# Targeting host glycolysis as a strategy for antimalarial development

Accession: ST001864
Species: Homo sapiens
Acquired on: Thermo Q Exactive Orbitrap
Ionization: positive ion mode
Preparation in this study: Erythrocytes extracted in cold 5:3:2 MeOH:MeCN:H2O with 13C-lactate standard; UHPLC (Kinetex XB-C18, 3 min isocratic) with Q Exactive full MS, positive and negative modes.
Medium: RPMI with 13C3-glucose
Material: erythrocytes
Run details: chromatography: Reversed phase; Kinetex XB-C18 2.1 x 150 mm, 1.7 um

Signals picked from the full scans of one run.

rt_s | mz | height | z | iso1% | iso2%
2 | 74.061 | 1.5e7 | - | - | -
9 | 79.022 | 8.1e7 | - | - | -
14 | 79.022 | 7.8e7 | - | - | -
16 | 220.118 | 5.4e5 | - | - | -
19 | 79.019 | 1.2e6 | - | - | -
22 | 79.022 | 7.6e7 | - | - | -
22 | 100.076 | 8.5e6 | - | - | -
23 | 81.018 | 3.9e6 | - | - | -
25 | 79.022 | 7.0e7 | - | - | -
25 | 100.076 | 8.8e6 | - | - | -
28 | 79.022 | 7.0e7 | - | - | -
29 | 135.945 | 2.6e5 | - | - | -
30 | 74.061 | 1.5e7 | - | - | -
30 | 184.986 | 4.2e5 | - | - | -
30 | 122.060 | 2.6e5 | - | - | -
32 | 79.019 | 1.2e6 | - | - | -
32 | 79.023 | 9.0e5 | - | - | -
35 | 149.023 | 4.3e6 | - | - | -
36 | 79.022 | 6.5e7 | - | - | -
42 | 122.547 | 2.9e5 | - | - | -
43 | 74.061 | 1.5e7 | - | - | -
43 | 79.022 | 6.3e7 | - | - | -
43 | 161.970 | 2.2e5 | - | - | -
45 | 79.022 | 6.0e7 | - | - | -
45 | 74.061 | 1.5e7 | - | - | -
45 | 145.069 | 4.0e5 | - | - | -
49 | 79.019 | 1.2e6 | - | - | -
51 | 81.018 | 3.1e6 | - | - | -
51 | 303.058 | 2.3e5 | - | - | -
52 | 79.022 | 6.2e7 | - | - | -
52 | 100.076 | 8.7e6 | - | - | -
52 | 349.054 | 4.1e5 | - | - | -
53 | 137.046 | 3.1e5 | - | - | -
56 | 74.061 | 1.5e7 | - | - | -
56 | 84.045 | 3.2e6 | - | - | -
56 | 79.024 | 4.7e5 | - | - | -
58 | 79.022 | 5.4e7 | - | - | -
58 | 81.018 | 2.7e6 | - | - | -
58 | 159.969 | 6.4e5 | - | - | -
58 | 251.829 | 3.3e5 | - | - | -
